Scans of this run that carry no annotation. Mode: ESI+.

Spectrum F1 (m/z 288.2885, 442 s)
288.2874|100;
286.3094|12;
286.2656|13;
284.9371|12;
260.0125|14;
254.1000|11;
251.0383|12;
248.9646|18;
240.9133|11;
240.1385|11;
235.2080|11;
226.1883|11;
218.1143|11;
216.2050|12;
214.8902|12;
201.1654|10;
201.0582|13;
175.9076|12;
156.0952|12;
154.9231|13;
140.9602|12;
135.0038|10

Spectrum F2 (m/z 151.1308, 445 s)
151.1309|13;
149.0260|2;
148.1308|2;
148.1114|2;
137.1096|2;
136.1071|12;
135.1635|2;
135.1341|3;
135.1041|100;
134.0950|34;
134.0667|2;
131.9939|2;
128.0251|2;
122.0941|2;
121.0868|2;
120.0801|12;
118.0640|4;
110.0083|2;
109.0917|2;
107.0723|2;
93.0708|3;
91.0537|3

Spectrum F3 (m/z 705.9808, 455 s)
666.0448|12;
663.4689|12;
645.0093|31;
644.7585|12;
643.9992|100;
632.2167|16;
631.1462|12;
621.1415|12;
581.2451|14;
573.1836|12;
570.7751|13;
556.8959|13;
533.0081|17;
522.6564|12;
489.5294|14;
476.0003|16;
466.0273|12;
425.3912|19;
373.2260|11;
337.1769|13;
254.0527|12;
239.0944|13

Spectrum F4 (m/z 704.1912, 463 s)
690.1682|13;
662.1686|15;
661.1382|12;
660.1473|13;
645.0266|17;
644.0084|100;
643.2127|15;
639.8002|19;
635.1823|14;
632.1749|12;
618.1935|12;
576.8915|13;
572.1393|23;
553.8424|20;
516.8666|14;
451.8893|14;
385.8848|15;
379.1083|15;
338.1019|14;
187.0108|15;
183.0395|15;
100.9473|17

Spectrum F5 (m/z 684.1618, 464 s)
684.1600|13;
659.1885|4;
658.1724|13;
657.1701|56;
656.1688|100;
655.1745|5;
654.1744|10;
639.1542|13;
638.1546|17;
636.1653|4;
627.1523|5;
626.1603|4;
616.1746|4;
594.1611|7;
579.1516|6;
550.1812|6;
523.1384|4;
522.1436|11;
521.1384|25;
519.1395|6;
499.1538|6;
498.1501|5

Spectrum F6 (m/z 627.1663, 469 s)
625.2697|16;
624.0305|30;
623.0350|16;
618.6437|12;
617.1771|45;
616.1731|100;
582.1913|10;
579.1470|15;
577.6469|10;
566.0110|11;
557.1583|23;
541.0371|13;
521.1317|13;
501.1205|10;
499.1577|18;
479.5323|14;
436.1344|10;
403.3062|10;
332.9290|10;
293.9536|10;
289.9444|10;
276.7925|10

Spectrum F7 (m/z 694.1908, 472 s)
670.1338|14;
652.1216|7;
651.1436|8;
650.1298|9;
618.1907|13;
617.1792|25;
616.1734|100;
614.1832|10;
596.0925|7;
581.9694|6;
571.9497|7;
558.1616|9;
557.1546|20;
543.1361|6;
528.1804|6;
497.3717|7;
493.1553|6;
469.0866|6;
426.2656|7;
388.0457|6;
386.9801|6;
298.1346|7

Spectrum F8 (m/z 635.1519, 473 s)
635.1575|100;
618.1696|17;
617.1779|30;
616.1727|94;
605.1401|13;
601.1288|12;
581.0000|13;
573.0593|13;
571.1743|12;
558.1644|18;
557.9011|12;
541.5650|14;
535.7083|15;
509.5312|12;
458.5217|13;
441.2783|12;
424.9395|12;
422.4447|12;
402.4513|12;
385.0329|13;
350.0327|19;
251.1173|11

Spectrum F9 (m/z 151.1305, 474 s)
151.1300|22;
136.1069|15;
135.1358|3;
135.1029|100;
134.1312|2;
134.0958|32;
132.0808|3;
131.9984|2;
131.0809|2;
129.0223|3;
122.0953|2;
121.0775|3;
121.0255|3;
120.0813|7;
118.0662|4;
117.0692|2;
112.9522|2;
111.0146|3;
110.0048|3;
108.9068|2;
108.0859|3;
106.0656|3

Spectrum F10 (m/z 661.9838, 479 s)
659.9933|37;
658.1942|10;
657.1646|11;
643.1171|12;
619.1845|39;
618.2729|10;
618.1821|53;
617.1768|100;
616.1737|18;
560.1641|17;
559.1730|27;
558.1639|19;
558.0143|10;
544.1525|12;
542.6960|10;
542.1583|9;
538.5037|11;
531.1580|11;
469.4060|11;
430.4963|10;
401.9287|11;
295.1664|9

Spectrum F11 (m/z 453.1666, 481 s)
453.1664|100;
419.0525|11;
413.4861|9;
402.8828|11;
384.0340|14;
368.4086|9;
366.9050|11;
341.2344|9;
340.9257|11;
326.0905|14;
324.2315|13;
323.2361|12;
323.0572|13;
314.1304|12;
295.1732|9;
268.1334|11;
217.0254|11;
181.1703|12;
179.9989|9;
172.8853|12;
167.9852|9;
164.9296|11

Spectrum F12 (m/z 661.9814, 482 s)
659.9795|19;
656.1533|8;
636.1659|11;
631.1761|8;
620.1676|8;
619.1786|16;
618.1764|67;
617.1768|100;
616.1732|13;
602.0453|7;
598.8949|10;
581.1634|8;
560.1597|9;
559.1788|11;
558.1652|20;
464.2373|9;
437.2325|8;
437.1927|11;
424.0540|7;
413.0770|8;
402.8229|8;
365.7775|7

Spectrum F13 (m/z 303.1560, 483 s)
303.1555|100;
285.2274|13;
271.0548|23;
267.9412|10;
265.9447|11;
263.9330|10;
261.8613|15;
257.0305|13;
256.0009|16;
255.9468|16;
248.0080|15;
238.9436|11;
226.8954|12;
222.1836|10;
217.9617|16;
180.9373|14;
165.9562|11;
159.1160|15;
158.9479|12;
148.0049|13;
143.0831|11;
132.9904|11

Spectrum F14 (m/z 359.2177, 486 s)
359.2194|100;
357.2024|24;
347.0902|10;
333.2527|11;
331.2176|9;
319.9884|11;
318.0404|10;
314.9318|9;
313.2318|11;
296.9091|9;
294.9614|9;
291.1931|9;
283.2100|8;
281.8518|9;
278.0524|11;
271.1270|8;
261.9066|8;
257.0561|9;
234.1535|9;
181.1623|11;
173.0743|7;
163.0692|8

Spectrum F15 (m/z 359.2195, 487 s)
359.2192|100;
357.2050|28;
346.0770|8;
323.9495|8;
317.7566|7;
316.2153|8;
303.0728|6;
300.8970|6;
298.0010|7;
294.1929|6;
286.9500|6;
277.2234|7;
264.0593|7;
254.9386|7;
238.8792|6;
233.9678|6;
231.9235|7;
225.9283|6;
221.9168|8;
191.9447|7;
191.0634|6;
178.9751|8

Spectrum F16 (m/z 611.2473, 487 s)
611.2482|48;
589.3198|17;
572.1647|14;
565.5099|18;
557.1618|100;
556.1740|50;
555.1680|82;
541.1746|17;
498.1443|13;
496.1473|15;
490.6003|16;
476.1851|26;
454.0161|19;
450.1964|19;
409.1027|17;
379.7212|15;
373.1378|13;
293.8960|15;
190.0606|13;
184.0697|19;
178.0496|17;
121.0892|25

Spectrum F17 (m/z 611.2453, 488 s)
611.2456|36;
609.1374|15;
596.1710|13;
564.9184|12;
557.1677|22;
556.1743|12;
555.1644|100;
527.1650|12;
522.9888|14;
498.7892|13;
497.9539|18;
494.1906|19;
488.9530|12;
477.1809|19;
459.1570|12;
450.1906|17;
446.0114|13;
435.1794|12;
384.1746|12;
360.9219|12;
285.1391|16;
214.9314|14

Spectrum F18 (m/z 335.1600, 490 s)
335.1619|100;
333.1525|10;
314.1165|11;
296.9266|14;
295.2212|10;
288.9425|13;
285.8853|10;
280.9404|12;
275.9887|11;
275.1958|11;
271.9239|16;
243.1460|14;
194.9702|11;
192.9082|10;
183.1366|13;
176.9361|13;
171.1183|11;
150.9467|12;
143.0855|10;
119.0870|13;
105.0719|12;
101.0034|13

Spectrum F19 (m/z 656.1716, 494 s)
634.1693|2;
622.0308|2;
619.1852|2;
618.1808|9;
617.1795|35;
616.1757|100;
615.1853|4;
614.1766|12;
603.5209|2;
582.9350|3;
573.1262|2;
572.8690|2;
561.9230|3;
558.1652|10;
557.3561|2;
557.2853|2;
557.1633|19;
555.1631|4;
496.0457|2;
478.0126|2;
380.9202|2;
321.8135|2

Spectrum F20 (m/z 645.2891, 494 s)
642.3621|69;
631.1605|84;
613.2606|68;
581.2358|75;
571.1321|70;
564.7950|76;
558.9547|60;
553.1198|83;
538.3695|60;
532.9711|68;
525.1570|85;
507.0769|61;
479.3973|76;
476.4909|66;
463.1986|88;
462.1995|100;
412.8909|62;
343.1212|88;
327.2091|68;
313.1752|60;
232.0840|71;
142.0137|61

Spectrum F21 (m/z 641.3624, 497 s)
641.3633|100;
638.5324|18;
601.1665|15;
599.6550|15;
597.1964|16;
574.8857|18;
559.1431|15;
545.9276|15;
524.1588|20;
505.1026|17;
500.1544|19;
495.7976|17;
475.9568|17;
466.3483|21;
462.9090|17;
383.8273|14;
334.3906|14;
321.9278|14;
321.2176|20;
316.9091|20;
301.9887|15;
283.9874|28

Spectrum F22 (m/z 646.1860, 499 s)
646.1792|19;
644.0102|100;
635.5735|4;
633.1649|4;
632.1660|6;
631.1682|9;
615.1638|4;
604.1730|4;
603.1634|5;
567.1622|4;
557.1617|4;
553.1243|4;
544.9001|4;
544.1603|6;
538.9561|4;
530.0849|4;
500.1141|4;
499.3845|4;
447.9506|4;
330.2292|4;
277.9227|4;
92.0521|4

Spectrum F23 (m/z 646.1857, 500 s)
646.1825|20;
644.0102|100;
632.3765|3;
632.1620|4;
631.1665|6;
616.1713|4;
614.1721|3;
605.1830|4;
603.1661|6;
583.1945|3;
571.1838|3;
547.6962|3;
528.1760|3;
509.9806|4;
493.7876|4;
484.1368|4;
442.0312|4;
407.9518|3;
375.8641|4;
344.2334|3;
329.2089|6;
278.9157|4

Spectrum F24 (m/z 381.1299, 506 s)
381.1296|100;
369.0125|7;
361.2524|6;
352.0240|9;
342.1027|6;
342.0180|8;
341.2309|8;
339.1825|7;
320.9538|7;
313.1964|7;
312.9535|8;
295.8986|6;
295.1919|7;
285.2835|7;
284.9777|8;
282.0288|7;
271.9369|6;
264.0786|9;
229.1223|7;
177.9276|6;
152.9485|7;
149.0602|9

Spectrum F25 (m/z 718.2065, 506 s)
718.2058|50;
716.2058|12;
676.1934|9;
674.1846|16;
660.1884|26;
659.1845|53;
658.1832|100;
656.1984|8;
633.1700|28;
632.1713|55;
631.1603|31;
630.1609|10;
618.1987|8;
618.1492|8;
603.1619|8;
599.1772|19;
573.1535|16;
571.1691|12;
514.1393|9;
471.9405|9;
371.1680|7;
337.0999|26

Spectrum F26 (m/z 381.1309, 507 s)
381.1319|100;
379.1666|13;
372.1809|13;
361.2621|10;
351.7142|11;
343.2219|7;
343.0714|9;
341.0250|10;
339.1898|7;
335.1116|7;
333.2525|6;
320.9680|8;
316.9127|7;
315.0200|7;
313.2141|7;
301.1976|11;
294.8929|7;
288.0466|10;
256.8614|9;
149.0601|8;
145.1018|7;
101.9476|9

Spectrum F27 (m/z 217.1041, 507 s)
217.1028|100;
215.2173|10;
215.1385|10;
215.1151|8;
207.1113|8;
197.0082|12;
195.1147|10;
194.9424|9;
192.9993|7;
186.0269|12;
175.9527|6;
161.9984|4;
160.9918|8;
129.0134|7;
115.9629|6;
105.0325|11

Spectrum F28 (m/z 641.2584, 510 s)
641.2667|80;
631.3263|45;
616.1666|71;
595.2478|43;
581.2321|72;
566.8640|50;
549.1317|51;
501.4996|43;
494.1900|100;
478.1963|53;
477.1781|74;
476.1919|85;
458.1650|72;
388.3166|49;
343.2263|57;
337.1190|49;
336.0012|45;
326.1661|47;
311.1114|47;
271.1072|43;
160.0362|43;
152.0662|47

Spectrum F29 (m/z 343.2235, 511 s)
343.2244|100;
341.2169|9;
337.2024|8;
325.3398|10;
323.2361|9;
313.1895|14;
289.8903|10;
285.1860|9;
280.0436|13;
277.1569|8;
254.2588|9;
220.9630|11;
209.0145|9;
187.9837|9;
154.9325|10;
150.8929|9;
136.9289|13;
130.9989|10;
123.1167|10;
119.0457|8;
115.9586|9;
105.0372|8

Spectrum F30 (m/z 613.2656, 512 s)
611.2657|4;
602.2895|5;
601.1512|4;
569.4967|4;
567.4895|5;
565.2161|4;
558.1693|18;
557.1615|100;
556.1739|9;
555.1664|20;
554.7750|4;
545.1466|4;
499.1462|4;
498.1513|9;
496.1565|4;
463.0503|4;
455.4204|5;
392.9974|4;
374.9699|5;
369.9420|4;
337.0891|4;
279.3214|5

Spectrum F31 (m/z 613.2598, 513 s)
601.1520|5;
572.8167|6;
571.1793|5;
558.1631|23;
557.1619|100;
556.1649|5;
555.1680|11;
543.1560|4;
540.0009|5;
539.7327|5;
504.4989|4;
499.1550|5;
498.1468|14;
496.5335|5;
496.1586|7;
472.2085|5;
470.8817|6;
442.9691|5;
367.8320|5;
311.1604|5;
281.1338|5;
153.0815|4

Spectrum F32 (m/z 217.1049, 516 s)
217.1032|100;
207.1181|16;
185.1160|10;
179.0123|18;
175.0773|15;
173.0083|5;
163.1123|10;
161.1358|10;
159.9279|9;
158.9271|10;
155.0949|12;
153.9346|11;
135.0040|11;
133.9815|12;
106.0144|10;
97.9919|15;
91.0505|12

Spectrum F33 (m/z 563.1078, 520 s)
563.1042|100;
561.4277|9;
558.1740|9;
528.9905|10;
521.9376|9;
518.8549|9;
502.2261|11;
478.9922|9;
467.0932|10;
462.9132|8;
429.1140|9;
428.1127|9;
417.9207|8;
414.4088|8;
363.2848|8;
358.9620|12;
338.1166|9;
277.0973|8;
232.1052|10;
193.9931|10;
123.0791|9;
122.0964|8

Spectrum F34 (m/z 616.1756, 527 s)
616.1746|100;
614.1818|10;
601.7572|4;
559.1683|15;
558.1639|36;
557.1616|68;
556.8347|4;
555.1776|4;
534.9118|3;
502.6811|4;
499.1349|7;
498.1530|9;
484.1306|4;
465.9756|4;
458.9054|4;
411.9088|4;
383.9208|4;
373.2066|4;
348.9241|4;
345.2312|4;
297.8531|4;
236.0636|4

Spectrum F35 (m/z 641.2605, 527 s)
641.2598|44;
610.2574|14;
597.9066|16;
536.1553|16;
463.9286|15;
441.8639|15;
432.1743|17;
431.1759|22;
430.1715|100;
413.1770|21;
412.1671|25;
406.2172|15;
373.1336|17;
370.1605|18;
366.8440|14;
348.9166|15;
327.1335|15;
311.1112|14;
309.1205|14;
267.1111|15;
213.1028|16;
135.1149|15

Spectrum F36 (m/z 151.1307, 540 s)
151.1311|19;
149.1179|2;
149.1014|2;
148.1073|2;
136.9324|2;
136.1075|15;
135.1034|100;
134.0957|36;
132.0019|2;
122.0942|5;
121.0862|3;
120.0797|6;
119.0740|3;
118.0706|2;
117.0585|2;
116.9702|2;
116.9272|2;
116.0508|2;
107.0722|2;
106.0648|2;
93.0574|2;
92.0546|2

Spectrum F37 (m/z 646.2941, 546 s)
644.2733|5;
644.0089|100;
613.2822|14;
603.1477|6;
595.2463|5;
582.9976|5;
547.9429|5;
449.2576|5;
447.2085|5;
446.2118|8;
444.1946|5;
430.2231|6;
422.0851|6;
398.1829|5;
372.1689|5;
361.8032|5;
356.1472|5;
329.2172|5;
324.1456|6;
269.2164|5;
249.0999|4;
147.1177|5

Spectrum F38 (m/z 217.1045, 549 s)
217.1049|100;
215.0071|15;
199.9987|10;
197.9885|11;
195.0980|13;
195.0146|10;
174.9851|8;
174.9588|15;
157.1215|12;
155.9188|15;
136.9697|13;
135.1034|10;
131.0012|11;
126.9734|10

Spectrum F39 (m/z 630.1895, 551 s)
630.1923|100;
627.3046|8;
575.1387|8;
573.1810|8;
572.1880|16;
571.1816|15;
566.7975|8;
559.6891|8;
558.1701|22;
557.1606|33;
555.1750|7;
543.1641|8;
542.1165|7;
541.3707|9;
518.3156|8;
498.1469|9;
471.1279|10;
391.3776|11;
359.2072|8;
341.1977|7;
279.1086|7;
204.9345|8

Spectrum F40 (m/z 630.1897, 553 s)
630.1877|100;
628.1925|14;
573.1863|9;
572.1822|16;
571.1854|43;
569.1912|13;
558.1682|20;
557.1616|19;
542.1411|10;
540.1585|8;
537.5991|9;
518.2888|9;
513.1500|9;
509.2263|8;
499.1493|12;
498.1444|11;
497.1638|13;
497.1149|9;
473.8969|8;
450.9003|9;
448.1870|9;
308.8829|11

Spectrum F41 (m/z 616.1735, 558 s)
616.1760|100;
614.1683|16;
574.7859|7;
559.1664|14;
558.1655|15;
557.1599|49;
556.1573|7;
553.1687|6;
538.0007|7;
511.1503|6;
484.8075|6;
471.1066|11;
470.8518|6;
369.9193|7;
365.9681|6;
357.3691|6;
341.9482|6;
309.1838|8;
276.0847|7;
184.1021|7;
178.9938|8;
107.9660|7

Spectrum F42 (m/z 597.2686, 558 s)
597.2671|100;
567.2143|8;
555.0380|7;
537.2488|8;
523.2286|9;
515.2666|8;
509.2189|21;
507.1939|7;
480.2435|7;
449.1988|12;
447.1680|7;
436.1723|8;
345.4053|8;
345.1945|8;
330.1665|10;
311.1388|27;
297.1237|9;
295.1118|8;
283.1391|7;
269.0991|8;
267.1461|12;
227.1205|8

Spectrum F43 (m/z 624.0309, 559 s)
624.0322|3;
622.0286|100;
558.0157|5;
541.0096|1;
540.0063|12;
477.9870|9;
475.9958|4;
457.9853|1;
455.9835|4;
415.9682|3;
413.9734|3;
411.9819|2;
393.9704|7;
353.9495|1;
351.9571|3;
349.9575|2;
333.9501|2;
331.9551|3;
311.9504|2;
289.9404|3;
287.9411|2;
269.9360|2

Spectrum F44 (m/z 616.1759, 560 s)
616.1754|100;
614.1891|10;
613.9949|7;
591.4568|9;
586.0195|7;
559.1782|15;
558.1633|32;
557.1641|75;
556.1700|13;
556.0181|8;
555.1801|8;
545.5604|8;
538.0697|8;
499.1631|7;
498.1459|20;
491.3453|8;
481.9151|9;
472.8965|8;
358.8830|7;
343.2227|8;
301.1599|9;
242.9225|8

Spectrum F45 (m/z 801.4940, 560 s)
801.4958|100;
797.2585|9;
783.6730|11;
756.0419|10;
702.0618|9;
682.7746|14;
673.7973|9;
662.7566|9;
644.0411|10;
632.8474|9;
631.9515|9;
566.7077|12;
516.9121|9;
500.6710|9;
498.4513|10;
483.6818|10;
441.0320|10;
439.7581|9;
425.8141|10;
226.9494|9;
184.0777|11;
181.0793|12

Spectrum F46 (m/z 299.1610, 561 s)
299.1613|100;
292.0461|6;
290.9350|7;
284.1653|6;
281.1856|10;
279.1718|6;
278.9424|7;
277.1670|7;
265.1307|8;
263.1931|6;
259.1279|7;
258.2765|14;
257.2451|19;
256.9795|6;
247.1153|7;
243.1862|8;
233.9463|7;
215.1414|7;
207.1139|8;
205.1825|9;
202.9791|6;
120.0925|6

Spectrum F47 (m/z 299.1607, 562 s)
299.1615|100;
288.1412|13;
283.1965|10;
281.1839|20;
265.1290|10;
261.1208|10;
259.9262|10;
259.2772|13;
258.2765|27;
257.2506|12;
257.0975|10;
252.9563|12;
239.1745|10;
233.2255|12;
232.9326|13;
202.1378|10;
202.0897|13;
201.1261|11;
147.0405|11;
140.9171|18;
129.0857|12;
119.0870|9

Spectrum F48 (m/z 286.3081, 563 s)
284.2021|78;
279.9072|53;
269.2263|100;
269.1904|74;
267.1860|60;
262.9298|53;
258.9965|58;
257.0815|88;
241.9309|71;
217.1662|75;
215.1443|62;
204.9346|73;
200.1169|66;
199.1475|54;
198.9026|76;
194.9285|56;
193.0989|71;
183.9562|54;
171.0844|53;
143.0855|67;
139.1116|56;
134.9693|55

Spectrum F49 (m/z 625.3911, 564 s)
625.3895|37;
623.0308|27;
622.0292|100;
559.0240|3;
558.0195|3;
541.0070|7;
540.0064|13;
478.9888|3;
477.9866|7;
475.9926|6;
455.9901|5;
415.9699|3;
396.9479|3;
393.9721|5;
351.9684|4;
349.9536|4;
329.9678|3;
309.9560|4;
292.9255|5;
289.9431|4;
287.9442|3;
285.9447|3

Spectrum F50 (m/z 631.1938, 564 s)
631.1949|100;
628.3943|28;
628.2131|22;
627.3770|16;
573.1675|24;
572.1834|19;
571.1825|42;
558.1675|25;
557.1609|24;
510.3674|20;
508.1756|17;
498.1494|19;
458.9183|15;
426.1509|16;
395.9146|15;
368.9780|17;
365.1432|17;
313.2176|17;
285.9966|16;
252.8961|15;
195.1258|17;
173.0633|17

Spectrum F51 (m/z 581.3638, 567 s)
581.3660|100;
577.1354|9;
523.0248|11;
511.9736|10;
497.3098|14;
495.9482|10;
495.3722|8;
493.8452|10;
463.1701|9;
462.0101|12;
389.0188|8;
375.1700|13;
370.1180|9;
356.9438|8;
325.2142|10;
314.2362|8;
308.8372|8;
303.1452|12;
284.0913|10;
174.9956|10;
155.0800|8;
113.0601|9

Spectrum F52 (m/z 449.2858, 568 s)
449.2860|100;
421.1614|10;
419.1544|11;
402.8508|11;
389.9300|10;
381.9891|14;
359.2185|9;
341.2381|9;
337.1448|10;
329.1921|10;
324.9702|10;
323.2253|10;
310.8866|10;
269.9647|16;
266.1459|10;
263.8845|9;
242.9286|10;
213.9520|10;
160.9438|10;
156.0903|10;
156.0729|8;
142.9379|9

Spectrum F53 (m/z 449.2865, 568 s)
449.2884|100;
442.1863|11;
434.9801|16;
427.4955|14;
426.8086|11;
425.0466|13;
422.2406|11;
405.9367|12;
402.9828|16;
396.4614|17;
386.8826|12;
370.9036|11;
363.0537|13;
359.2451|11;
342.1874|12;
318.8960|12;
306.0770|11;
296.9917|11;
264.2727|13;
220.9247|11;
174.0544|14;
158.0909|11

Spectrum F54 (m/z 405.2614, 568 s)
405.2640|100;
361.4438|17;
341.9040|15;
340.9148|13;
335.9392|13;
335.1154|14;
318.9177|17;
316.1585|18;
302.9098|15;
299.1874|14;
281.0405|13;
274.9152|14;
265.9967|16;
264.2953|13;
258.9966|19;
258.9421|13;
246.9342|14;
223.0359|17;
184.0717|14;
132.8941|12;
124.9965|13;
123.9548|15

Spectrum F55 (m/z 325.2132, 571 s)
325.2126|100;
323.1969|6;
312.0038|6;
311.1712|10;
303.2841|8;
301.1321|7;
287.3142|8;
286.3031|10;
286.0977|6;
285.2782|9;
267.1718|8;
263.9267|7;
258.1454|5;
245.8971|5;
244.9490|9;
238.9346|5;
226.9076|7;
220.0736|5;
201.1657|7;
184.9455|6;
181.1891|8;
95.0823|9

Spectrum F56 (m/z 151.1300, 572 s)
151.1309|25;
139.0108|1;
138.0948|1;
136.1058|19;
135.1039|100;
134.0959|41;
133.0845|1;
128.0189|1;
123.0704|2;
122.0942|3;
121.0837|2;
120.0796|12;
119.0691|2;
118.0668|2;
115.0518|2;
111.9794|2;
110.9743|3;
108.0905|1;
107.0774|2;
106.0645|3;
94.0817|1;
91.0544|1

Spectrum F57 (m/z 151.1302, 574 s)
151.1297|20;
148.1126|2;
137.1075|2;
136.1061|15;
135.1041|100;
134.0959|48;
133.0915|2;
132.0603|2;
132.0031|2;
123.0991|1;
122.1030|2;
121.0827|2;
120.0802|8;
119.0762|2;
117.0600|2;
110.9749|2;
108.0811|2;
107.0734|2;
106.0637|3;
105.0575|2;
94.0642|1;
91.0525|2

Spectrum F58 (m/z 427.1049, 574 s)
427.1061|100;
407.3534|12;
387.1371|11;
381.1071|12;
366.1456|19;
365.2070|9;
365.1269|22;
334.1725|9;
294.2031|10;
277.0610|11;
241.9743|9;
223.1459|10;
219.0326|9;
215.0187|15;
214.9897|9;
201.0161|12;
198.0110|9;
197.0138|10;
179.0001|9;
163.0719|9;
160.9903|10;
105.0338|11

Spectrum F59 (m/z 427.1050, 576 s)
427.1046|100;
425.3175|13;
399.1129|14;
398.0520|13;
379.6979|12;
364.9218|14;
359.2564|12;
349.0656|14;
340.3932|11;
336.9468|14;
330.7577|13;
283.8836|11;
283.0258|11;
269.9453|15;
250.9346|12;
215.0189|12;
207.0512|11;
188.9209|17;
163.0766|15;
105.0317|16;
103.0943|11;
93.0056|12

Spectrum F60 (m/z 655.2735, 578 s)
655.2677|14;
617.1857|17;
616.9178|10;
616.1757|40;
614.2001|10;
614.1695|11;
605.5372|9;
586.9449|10;
570.1003|9;
557.1600|12;
464.8641|11;
464.2161|11;
444.1910|23;
431.0210|11;
420.0270|10;
370.1488|12;
366.1350|19;
365.1352|100;
345.0983|9;
331.0292|9;
178.0497|11;
99.0824|12

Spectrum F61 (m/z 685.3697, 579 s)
656.2778|33;
655.2718|46;
644.0145|17;
640.2688|13;
622.8693|13;
614.1725|13;
605.2435|12;
468.7681|14;
459.0549|13;
418.1878|12;
389.0072|14;
384.1707|17;
368.1528|12;
366.1366|29;
366.0670|11;
365.1347|100;
343.2291|11;
343.1563|13;
341.2038|14;
281.8919|14;
239.1129|11;
164.0797|11

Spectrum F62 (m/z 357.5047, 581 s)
347.9212|10;
343.4144|10;
337.1952|12;
337.1513|10;
331.2116|8;
329.9618|12;
326.1589|12;
314.2116|9;
302.1897|9;
295.9602|11;
295.0365|10;
288.9356|12;
247.9077|11;
246.9060|12;
238.2090|11;
188.0056|10;
170.9751|8;
163.0758|100;
160.9918|12;
106.0349|13;
105.0337|12;
101.9476|9

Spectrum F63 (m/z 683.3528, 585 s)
680.4521|6;
680.3672|5;
656.1528|6;
655.2743|5;
644.0119|8;
555.3521|5;
537.7651|4;
536.3861|5;
525.8417|6;
500.6666|5;
460.8989|5;
451.0186|8;
367.1462|6;
366.1372|15;
366.0975|7;
365.1350|66;
353.1079|6;
342.2146|19;
341.2082|100;
339.1460|4;
312.1936|4;
265.1081|5

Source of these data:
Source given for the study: mixed oral bacterial isolates
MS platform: maXis
Material: biofilm extract
Project: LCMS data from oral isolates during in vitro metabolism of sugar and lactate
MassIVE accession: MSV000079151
